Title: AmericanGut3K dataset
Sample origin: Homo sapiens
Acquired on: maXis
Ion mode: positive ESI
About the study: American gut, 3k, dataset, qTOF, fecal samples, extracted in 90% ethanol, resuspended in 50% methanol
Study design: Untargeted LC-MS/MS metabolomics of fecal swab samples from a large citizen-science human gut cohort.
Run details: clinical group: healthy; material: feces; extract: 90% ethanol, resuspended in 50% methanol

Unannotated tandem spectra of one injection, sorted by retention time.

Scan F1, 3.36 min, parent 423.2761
over 30%: 89.0585, 133.0847, 406.2488, 177.1131, 199.1240 | 10 to 30%: 406.7503, 210.1172, 221.1382, 417.2473, 414.7615, 166.0885, 103.0375, 309.1939, 421.2098

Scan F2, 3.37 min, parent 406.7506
over 30%: 133.0846, 89.0592, 177.1133 | 10 to 30%: 199.1296, 146.0946, 124.0806, 102.0667, 221.1340 | up to 10%: 87.0399, 80.0533, 283.1748, 178.1118, 111.0744, 115.0752

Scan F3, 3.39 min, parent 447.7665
over 30%: 89.0598, 133.0850, 439.2528, 177.1091, 188.1037, 232.1316 | 10 to 30%: 439.7570, 166.0908, 254.1390, 428.2634, 199.1264, 144.0749, 428.7678, 221.1409

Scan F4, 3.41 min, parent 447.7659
over 30%: 89.0591, 133.0850, 439.2499, 177.1134, 210.1167, 144.0771 | 10 to 30%: 232.1306, 428.2692, 188.1031, 131.0690, 199.1234, 166.0892, 221.1379, 254.1419

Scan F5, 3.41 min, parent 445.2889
over 30%: 89.0592, 133.0837 | 10 to 30%: 439.2566, 177.1145, 428.2578, 210.1165, 436.7804, 232.1301, 254.1438, 439.7589, 443.2400, 124.0777, 221.1356, 199.1242

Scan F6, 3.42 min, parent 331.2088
over 30%: 331.2075 | 10 to 30%: 329.1940 | up to 10%: 329.1413, 184.1812, 185.0836, 164.9504, 266.0401, 167.0064, 272.8882, 288.8741, 311.1429, 192.1368, 307.2047, 294.8590

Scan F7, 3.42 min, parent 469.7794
over 30%: 133.0855, 89.0592, 461.2662, 177.1093, 450.2754, 469.7747 | 10 to 30%: 166.0906, 221.1298, 461.7775, 124.0795, 210.1140, 276.1600, 458.7879, 462.2630

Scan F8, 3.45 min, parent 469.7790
over 30%: 133.0847, 89.0584, 461.2686, 177.1121, 166.0904, 210.1169, 254.1413, 221.1363 | 10 to 30%: 461.7686, 243.1489, 188.1052, 450.2851, 232.1299, 144.0770

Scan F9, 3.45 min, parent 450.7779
over 30%: 133.0847, 89.0590, 177.1119, 221.1380 | 10 to 30%: 199.1221, 155.0979, 87.0419, 124.0788, 175.0971, 190.1215 | up to 10%: 102.0638, 146.0920, 239.1455, 415.2552

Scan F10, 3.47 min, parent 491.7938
over 30%: 89.0585, 133.0841, 210.1154, 483.2790, 188.1033, 232.1296, 177.1115, 483.7719 | 10 to 30%: 480.8064, 243.1529, 144.0790, 221.1379, 276.1526, 481.3023

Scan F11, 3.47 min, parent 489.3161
over 30%: 89.0584, 133.0858, 177.1140, 483.2763, 487.2599 | 10 to 30%: 480.8009, 144.0774, 265.1581, 481.3103, 472.2875, 221.1339, 483.7825, 472.7870, 243.1497

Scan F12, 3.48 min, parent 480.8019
over 30%: 89.0583, 133.0852, 177.1112, 479.2464, 221.1362 | 10 to 30%: 199.1223, 144.0745, 155.0984, 102.0670, 175.0926, 131.0683, 166.0900, 309.1914, 265.1660

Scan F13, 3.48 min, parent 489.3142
over 30%: 133.0841, 89.0580, 483.2804, 177.1103, 487.2589 | 10 to 30%: 487.7678, 221.1399, 254.1388, 166.0892, 472.2859, 134.0895, 210.1159, 481.2998, 472.7940

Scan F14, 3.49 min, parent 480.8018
over 30%: 89.0589, 133.0857, 177.1112, 221.1375 | 10 to 30%: 479.2476, 155.0974, 232.1286, 473.2849 | up to 10%: 199.1247, 188.1046, 210.1155, 131.0725, 144.0774, 243.1488

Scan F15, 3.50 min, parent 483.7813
over 30%: 89.0582, 177.1108, 133.0867, 221.1391, 188.1002, 131.0688 | 10 to 30%: 210.1135, 166.0900, 124.0810, 90.0625, 102.0698, 254.1440, 144.0779, 243.1521

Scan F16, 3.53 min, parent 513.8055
over 30%: 89.0584, 133.0852, 505.2932, 177.1111, 513.7997, 221.1398, 505.7958, 502.8178 | 10 to 30%: 144.0773, 503.3181, 232.1283, 199.1237, 210.1181, 494.3066

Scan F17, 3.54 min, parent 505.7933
over 30%: 89.0586, 133.0845, 177.1120, 144.0752, 134.0902 | 10 to 30%: 166.0933, 221.1403, 199.1243, 232.1229, 124.0803, 503.3158, 175.0938, 327.1982, 318.2028

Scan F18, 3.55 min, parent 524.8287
over 30%: 133.0855, 89.0587, 177.1125, 523.2711 | 10 to 30%: 199.1270, 155.0967, 243.1589, 221.1362, 144.0781, 188.1005, 166.0913, 353.2132, 134.0878, 516.3109

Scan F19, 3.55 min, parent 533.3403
over 30%: 133.0847, 89.0590, 177.1118, 527.3048, 188.0995, 524.8275 | 10 to 30%: 144.0793, 516.8234, 528.3042, 295.6860, 437.2314, 102.0669, 221.1384, 533.3396

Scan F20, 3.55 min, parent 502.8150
over 30%: 133.0856, 89.0581, 177.1133 | 10 to 30%: 199.1242, 80.0556, 166.0855, 254.1418, 184.0972, 102.0648, 494.7973, 124.0820, 221.1358, 318.7095, 87.0441

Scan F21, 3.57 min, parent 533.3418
over 30%: 133.0847, 89.0581, 527.3065, 524.8181 | 10 to 30%: 144.0774, 177.1118, 525.3265, 516.3101, 210.1155, 166.0889, 243.1553, 531.2824, 254.1405, 221.1385

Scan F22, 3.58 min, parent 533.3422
over 30%: 133.0837, 89.0583, 527.3063, 524.8258, 177.1094, 221.1420, 254.1422, 525.3271 | 10 to 30%: 103.0400, 232.1315, 166.0885, 531.7888, 243.1533, 531.2961

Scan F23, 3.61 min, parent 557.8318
over 30%: 133.0854, 557.8353, 89.0593, 549.8228, 549.3125, 546.8395 | 10 to 30%: 177.1135, 547.3434, 144.0765, 254.1419, 538.8348, 188.1017, 210.1224, 550.3302

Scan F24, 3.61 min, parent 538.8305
over 30%: 89.0584, 133.0849, 177.1104 | 10 to 30%: 87.0416, 221.1373, 155.1028, 80.0544, 199.1262, 175.0940, 178.1161, 164.1009, 243.1566 | up to 10%: 102.0651, 131.0681

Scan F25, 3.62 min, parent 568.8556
over 30%: 89.0594, 133.0857, 567.2994, 177.1114, 221.1373, 199.1242 | 10 to 30%: 80.0556, 87.0464, 243.1473, 232.1327, 144.0753, 283.1786, 210.1172, 222.1448

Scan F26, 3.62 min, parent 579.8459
over 30%: 133.0849, 89.0588, 579.8439, 571.3405, 571.8303, 568.8535, 177.1128, 243.1536, 577.3713, 569.3560 | 10 to 30%: 221.1376, 572.3386, 166.0911, 577.8801

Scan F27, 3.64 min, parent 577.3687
over 30%: 133.0846, 89.0601, 568.8569, 571.3301, 177.1079, 577.3649, 569.3589 | 10 to 30%: 560.3373, 144.0773, 221.1407, 254.1418, 572.3335, 571.8419, 102.0678

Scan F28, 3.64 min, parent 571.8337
over 30%: 89.0586, 133.0854, 177.1104, 210.1167, 199.1250 | 10 to 30%: 232.1320, 276.1544, 131.0712, 254.1431, 571.8345, 87.0427, 221.1375, 188.1000, 102.0679

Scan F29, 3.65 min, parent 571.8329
over 30%: 89.0584, 133.0854, 177.1109 | 10 to 30%: 232.1226, 221.1391, 166.0903, 144.0758, 568.8503, 298.1687, 243.1479, 188.1013, 569.3220, 134.0860, 219.1213

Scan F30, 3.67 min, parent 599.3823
over 30%: 89.0588, 133.0851, 599.3785, 593.3487, 590.8684, 591.3700, 177.1138 | 10 to 30%: 221.1359, 582.8473, 276.1553, 265.1642, 188.1034, 166.0874, 593.8371

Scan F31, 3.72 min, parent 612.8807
over 30%: 133.0840, 177.1076, 611.3231 | 10 to 30%: 89.0598, 117.0918, 155.0966, 80.0521, 441.2782, 612.8766, 124.0807, 221.1351, 134.0867, 142.0978, 295.6867

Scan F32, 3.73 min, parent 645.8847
over 30%: 645.8897, 133.0857, 89.0593, 643.4102, 177.1113, 634.8954, 643.9169, 635.3990, 637.3702 | 10 to 30%: 644.0122, 637.8820, 243.1495, 635.9001, 217.1051

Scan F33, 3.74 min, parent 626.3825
over 30%: 623.0320 | 10 to 30%: 624.0370, 133.0854, 89.0579 | up to 10%: 177.1133, 245.9365, 622.0228, 478.9948, 541.0088, 476.9968, 221.1393, 393.9720, 269.9352, 623.8718

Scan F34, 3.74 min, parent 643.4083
over 30%: 133.0848, 643.4078, 177.1118, 634.8978, 89.0583, 635.3983 | 10 to 30%: 637.3809, 210.1121, 641.0070, 635.8970, 276.1549, 175.0971, 309.1930, 254.1391

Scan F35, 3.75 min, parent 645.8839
over 30%: 133.0853, 177.1122, 645.8885, 89.0589 | 10 to 30%: 134.0883, 644.0087, 210.1228, 642.3836, 634.8961, 102.0662, 643.4118, 637.8765, 87.0419, 375.2016

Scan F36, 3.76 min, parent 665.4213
over 30%: 133.0851, 665.4277, 177.1136, 657.9200, 659.8890, 89.0619, 656.9014 | 10 to 30%: 657.4120, 659.3987, 309.1938, 663.8308, 638.3992, 638.9031, 472.2798

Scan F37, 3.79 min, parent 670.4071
over 30%: 133.0844, 89.0583, 221.1363, 177.1122, 199.1242 | 10 to 30%: 668.3930, 667.8934, 188.1028, 265.1673, 243.1536, 175.0907, 232.1311, 397.2502, 80.0529

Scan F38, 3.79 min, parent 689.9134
over 30%: 133.0856, 689.9061, 89.0597, 177.1123, 678.9252, 687.9387 | 10 to 30%: 679.4293, 254.1425, 221.1362, 679.9376, 681.4049, 166.0867, 687.4326, 681.8857

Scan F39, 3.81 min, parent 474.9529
over 30%: 89.0587, 133.0840, 188.1002, 166.0898 | 10 to 30%: 80.0530, 177.1091, 232.1293, 102.0697, 243.1478, 210.1182, 265.1644, 124.0873, 168.1071, 257.9354

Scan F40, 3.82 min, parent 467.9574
over 30%: 133.0849, 89.0578, 177.1114, 215.1250 | 10 to 30%: 124.0787, 146.0924, 221.1435, 435.2545, 102.0681, 199.1272, 265.1689, 243.1478, 131.0694, 80.0540

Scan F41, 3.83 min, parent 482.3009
over 30%: 133.0853, 89.0580, 177.1123 | 10 to 30%: 232.1263, 124.0805, 144.0764, 199.1227, 215.1287, 155.0984, 146.0905, 166.0961, 221.1431, 131.0684, 210.1155

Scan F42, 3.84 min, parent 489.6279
over 30%: 133.0848, 89.0592, 177.1094 | 10 to 30%: 102.0666, 199.1232, 166.0898, 124.0809, 144.0782, 111.0718, 243.1527, 481.2568, 87.0396, 155.0988, 188.1036

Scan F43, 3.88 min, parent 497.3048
over 30%: 215.1265, 89.0588, 133.0829, 177.1122, 479.2851, 155.0978 | 10 to 30%: 221.1398, 175.0981, 303.1759, 210.1115, 166.0961, 199.1208, 102.0681, 233.1321

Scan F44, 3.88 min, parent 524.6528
over 30%: 133.0856, 89.0591, 166.0891, 117.0888 | 10 to 30%: 254.1428, 221.1377, 298.1644, 90.0631, 124.0800, 177.1129, 221.1173, 153.0796, 347.1525, 463.2507

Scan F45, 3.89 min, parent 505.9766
over 30%: 133.0850, 89.0584, 177.1124, 155.0974, 124.0810 | 10 to 30%: 146.0940, 199.1250, 221.1379 | up to 10%: 102.0656, 210.1194, 232.1270, 269.1873, 188.1117, 400.2984

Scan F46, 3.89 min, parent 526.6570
over 30%: 89.0595, 177.1109, 133.0851, 221.1363 | 10 to 30%: 199.1269, 215.1296, 254.1372, 188.1029, 232.1290, 221.1160, 166.0850, 276.1520, 146.0947, 155.0976

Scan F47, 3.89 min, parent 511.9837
over 30%: 133.0850, 89.0580, 215.1287, 177.1119, 124.0802, 232.1300 | 10 to 30%: 155.1019, 166.0903, 479.2850, 188.1030, 87.0418, 175.0952, 199.1298, 243.1492

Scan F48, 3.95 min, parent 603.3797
over 30%: 215.1270 | 10 to 30%: 259.1520, 603.3752, 216.1297, 303.1759, 197.1167, 585.3453, 133.0878, 89.0582 | up to 10%: 347.2024, 241.1465, 567.3511, 189.1081, 391.2337

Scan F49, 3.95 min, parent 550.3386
over 30%: 133.0858, 89.0587, 102.0672, 124.0827 | 10 to 30%: 155.0961, 199.1260, 177.1079, 190.1195, 221.1377, 87.0413, 168.1061, 166.0885 | up to 10%: 232.1313, 146.0921

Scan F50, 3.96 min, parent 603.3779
over 30%: 215.1276 | 10 to 30%: 603.3766, 585.3483, 133.0840, 303.1818, 89.0593, 567.3320 | up to 10%: 259.1506, 197.1163, 601.3352, 586.3541, 216.1294, 601.6689, 347.2119

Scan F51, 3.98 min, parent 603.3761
over 30%: 215.1262 | 10 to 30%: 603.3755, 585.3470, 259.1537, 303.1781, 133.0844, 89.0591, 601.3403 | up to 10%: 197.1174, 586.3370, 567.3336, 216.1317, 188.1028, 241.1436

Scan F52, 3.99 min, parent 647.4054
over 30%: 215.1269, 647.4017 | 10 to 30%: 259.1497, 629.3723, 89.0584, 303.1786, 644.0199 | up to 10%: 347.2065, 216.1313, 611.3551, 217.1372, 177.1111, 125.0955, 133.0847

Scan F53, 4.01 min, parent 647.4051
over 30%: 215.1275 | 10 to 30%: 216.1332, 303.1802, 647.4001, 259.1530, 629.3714, 611.3577 | up to 10%: 241.1432, 644.0054, 347.2128, 89.0609, 435.2521, 301.1687, 133.0813

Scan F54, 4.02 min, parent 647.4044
over 30%: 215.1282 | 10 to 30%: 259.1542, 216.1296, 647.4041, 133.0881, 303.1796 | up to 10%: 611.3668, 323.8697, 197.1142, 630.3736, 89.0591, 644.0463, 287.1798, 347.2058

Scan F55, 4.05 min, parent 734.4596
over 30%: 215.1263, 734.4520 | 10 to 30%: 303.1777, 259.1469, 217.1330, 89.0595, 347.2062, 614.7050 | up to 10%: 241.1535, 125.0947, 133.0829, 598.4834, 329.1968, 717.4193

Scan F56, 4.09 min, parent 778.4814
over 30%: 215.1274, 778.4852 | 10 to 30%: 89.0590, 133.0846, 347.2043, 241.1517, 124.0789, 301.2434, 259.1425, 775.3632, 216.1327 | up to 10%: 206.0803, 552.6474, 150.0644

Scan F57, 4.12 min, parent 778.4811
over 30%: 778.4868, 215.1248 | 10 to 30%: 89.0608, 303.1824, 743.4476, 259.1589, 177.1077 | up to 10%: 133.0861, 273.1268, 381.2549, 622.0467, 227.1968, 671.3681, 189.1212

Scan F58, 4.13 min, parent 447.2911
over 30%: 447.2917, 428.3179 | 10 to 30%: 429.3166 | up to 10%: 430.3278, 128.0672, 428.2675, 431.3306, 225.0118, 82.9447, 227.0729, 161.1263, 171.0823, 365.8358, 425.1902

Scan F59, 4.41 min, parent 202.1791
over 30%: 202.1766 | 10 to 30%: 174.1672, 184.1743, 185.1750 | up to 10%: 152.8935, 184.1479, 174.1855, 160.9581, 196.9865, 185.0136, 115.9775, 149.1291, 175.1619, 162.9956

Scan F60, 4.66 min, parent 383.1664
over 30%: 383.1637, 367.2237 | 10 to 30%: 381.1900, 323.1504, 121.0999, 349.2222, 147.0795, 115.0523, 161.0984, 203.0266, 261.1607 | up to 10%: 144.0940, 158.1507, 324.1637

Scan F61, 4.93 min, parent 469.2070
over 30%: 469.2078 | 10 to 30%: 147.1156, 467.2471, 467.2190, 119.0837 | up to 10%: 347.1822, 466.3005, 229.1292, 408.2163, 465.2419, 409.1823, 273.1816, 383.1995, 124.0840

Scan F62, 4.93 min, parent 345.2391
over 30%: 343.2067 | 10 to 30%: 327.2258 | up to 10%: 272.2085, 299.2373, 147.1157, 211.1488, 343.1500, 253.1974, 269.1506, 345.2399, 189.1652, 249.0620, 213.1739, 309.1776

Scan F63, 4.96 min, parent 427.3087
over 30%: 171.1371 | 10 to 30%: 409.2780 | up to 10%: 172.1378, 89.0582, 411.2917

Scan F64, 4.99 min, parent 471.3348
over 30%: 171.1369 | 10 to 30%: 453.3052 | up to 10%: 172.1420, 454.3075, 133.0824, 469.2043, 89.0596

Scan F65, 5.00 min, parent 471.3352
over 30%: 171.1370 | 10 to 30%: 453.3062, 172.1409 | up to 10%: 471.3375, 133.0827, 89.0580

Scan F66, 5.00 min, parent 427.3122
over 30%: 171.1366 | 10 to 30%: 172.1394, 409.2821 | up to 10%: 385.2354, 323.2562, 367.2737, 402.1669, 367.1534, 121.0645, 134.0831, 425.2223, 174.1413, 357.2420, 410.2756

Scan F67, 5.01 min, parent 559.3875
over 30%: 171.1374 | 10 to 30%: 541.3580, 172.1425 | up to 10%: 559.3923, 89.0593, 542.3638, 133.0855

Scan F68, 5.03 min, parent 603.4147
over 30%: 171.1370 | 10 to 30%: 585.3857, 603.4117, 172.1403 | up to 10%: 89.0578, 133.0838, 586.3808, 177.1086

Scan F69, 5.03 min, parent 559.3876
over 30%: 171.1374 | 10 to 30%: 541.3565, 559.3860, 172.1411 | up to 10%: 133.0839, 89.0580, 542.3596

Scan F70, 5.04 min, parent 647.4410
over 30%: 171.1375 | 10 to 30%: 172.1416, 629.4102 | up to 10%: 133.0837, 647.4446, 630.4149, 89.0600, 177.1159

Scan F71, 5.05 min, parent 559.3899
over 30%: 171.1368 | 10 to 30%: 541.3597, 559.3881 | up to 10%: 172.1385, 133.0846, 89.0597, 542.3649, 173.1422

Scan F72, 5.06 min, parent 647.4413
over 30%: 171.1367 | 10 to 30%: 647.4417, 629.4102, 172.1408 | up to 10%: 133.0845, 630.4188, 89.0583

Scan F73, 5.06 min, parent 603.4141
over 30%: 171.1373 | 10 to 30%: 603.4148, 585.3846 | up to 10%: 172.1415, 89.0595, 133.0833, 586.3917, 117.0881

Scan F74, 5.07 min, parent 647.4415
over 30%: 171.1380, 647.4431 | 10 to 30%: 629.4070, 172.1415 | up to 10%: 133.0858, 630.4158, 89.0576, 177.1091

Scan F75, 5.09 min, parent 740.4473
over 30%: 740.4501 | up to 10%: 595.3307, 721.4114, 171.1443, 133.0995, 399.2484, 705.4000, 731.7481, 299.1824, 457.1293, 495.1956, 669.2949, 737.1870, 395.2009

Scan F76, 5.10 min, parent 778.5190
over 30%: 171.1371, 778.5203 | 10 to 30%: 172.1441 | up to 10%: 215.1611, 133.0829, 247.1737, 389.2367, 221.1364, 413.2322, 775.8533, 131.0873, 248.1191, 723.3343, 747.4039

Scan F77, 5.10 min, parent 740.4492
over 30%: 740.4517 | up to 10%: 595.3304, 736.5172, 610.9916, 461.2075, 297.1962, 227.1536, 443.9749, 171.1327, 97.1031, 353.2180, 110.8794, 177.0994, 381.1955

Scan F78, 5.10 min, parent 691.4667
over 30%: 171.1369 | 10 to 30%: 691.4647, 172.1416 | up to 10%: 133.0843, 673.4448, 177.1093, 89.0594, 303.2140

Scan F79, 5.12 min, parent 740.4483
over 30%: 740.4509 | up to 10%: 171.1448, 113.0607, 485.1972, 737.4826, 186.1278, 412.7209, 523.2570, 424.1507, 595.3430, 737.3583, 166.0566, 305.2403, 680.9881

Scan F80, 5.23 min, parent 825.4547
over 30%: 437.1927, 438.1946 | 10 to 30%: 281.1465, 383.1659, 413.1426, 310.2917 | up to 10%: 143.0799, 483.6552, 686.4360, 411.1904, 418.2295, 207.1373, 357.2530, 446.2196

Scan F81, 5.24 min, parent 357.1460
over 30%: 357.1461 | 10 to 30%: 355.2614, 194.0623, 137.0565, 145.1007, 79.0552, 136.9315, 314.1598, 355.2364 | up to 10%: 119.0857, 255.2062, 313.1889, 213.1650, 341.1961

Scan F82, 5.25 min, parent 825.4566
over 30%: 437.1938 | 10 to 30%: 392.1798, 415.1155, 95.0447, 199.0904, 687.6810, 694.2640, 436.9823, 767.3268, 576.2746 | up to 10%: 445.3385, 404.1414, 438.1932, 461.0467

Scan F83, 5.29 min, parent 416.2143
over 30%: 119.0843 | 10 to 30%: 120.0903, 357.1475, 135.0827 | up to 10%: 147.0636, 125.0981, 414.2193, 107.0859, 183.1739, 199.1216, 217.1578, 304.1897, 151.1106, 190.0839

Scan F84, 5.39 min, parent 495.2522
over 30%: 175.1471, 493.2485, 437.2237, 119.0840, 133.1043, 377.1870, 295.1879, 435.2271, 173.1312, 315.1937, 373.2036, 459.3407, 437.8509 | 10 to 30%: 147.1176

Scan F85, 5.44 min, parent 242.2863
over 30%: 242.2828 | up to 10%: 87.9127, 95.0844, 160.9393, 163.1429, 181.1602, 85.1001, 128.0861, 213.0010

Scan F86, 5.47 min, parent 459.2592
over 30%: 459.2561 | 10 to 30%: 147.8884, 203.1197 | up to 10%: 300.7893, 424.1828, 99.9867, 127.0218, 301.2040, 369.1572, 457.2622, 216.1365, 423.3279, 445.0489, 187.9335

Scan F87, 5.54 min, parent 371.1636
over 30%: 371.1613 | 10 to 30%: 355.2608, 337.2509, 161.1300 | up to 10%: 101.0597, 347.2058, 268.9026, 325.8789, 145.0946, 201.1679, 213.1138, 126.0239, 129.0531, 121.0639

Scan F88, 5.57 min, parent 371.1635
over 30%: 371.1636 | 10 to 30%: 328.2018, 355.2623 | up to 10%: 175.1143, 155.1094, 121.0609, 179.0694, 136.0501, 159.1159, 91.0543, 281.1855, 206.9673, 209.1102, 351.2384

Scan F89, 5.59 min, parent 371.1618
over 30%: 371.1648 | 10 to 30%: 328.1978, 261.1160, 185.0978 | up to 10%: 95.0867, 165.1506, 355.2568, 121.0603, 338.2611, 369.1554, 155.0547, 215.1788, 339.0015, 187.0059

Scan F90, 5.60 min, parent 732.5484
over 30%: 732.5545 | 10 to 30%: 233.1738, 175.1329, 117.0904, 729.4054, 419.1797, 597.2967, 658.3314, 312.2003, 349.2494, 657.0241, 99.0767, 133.0879, 385.2688

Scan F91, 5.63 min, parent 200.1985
over 30%: 200.2008 | 10 to 30%: 88.0751, 95.0861 | up to 10%: 139.8674, 97.0071, 135.9385, 85.0982, 155.9734, 184.0900, 116.1040, 185.0875
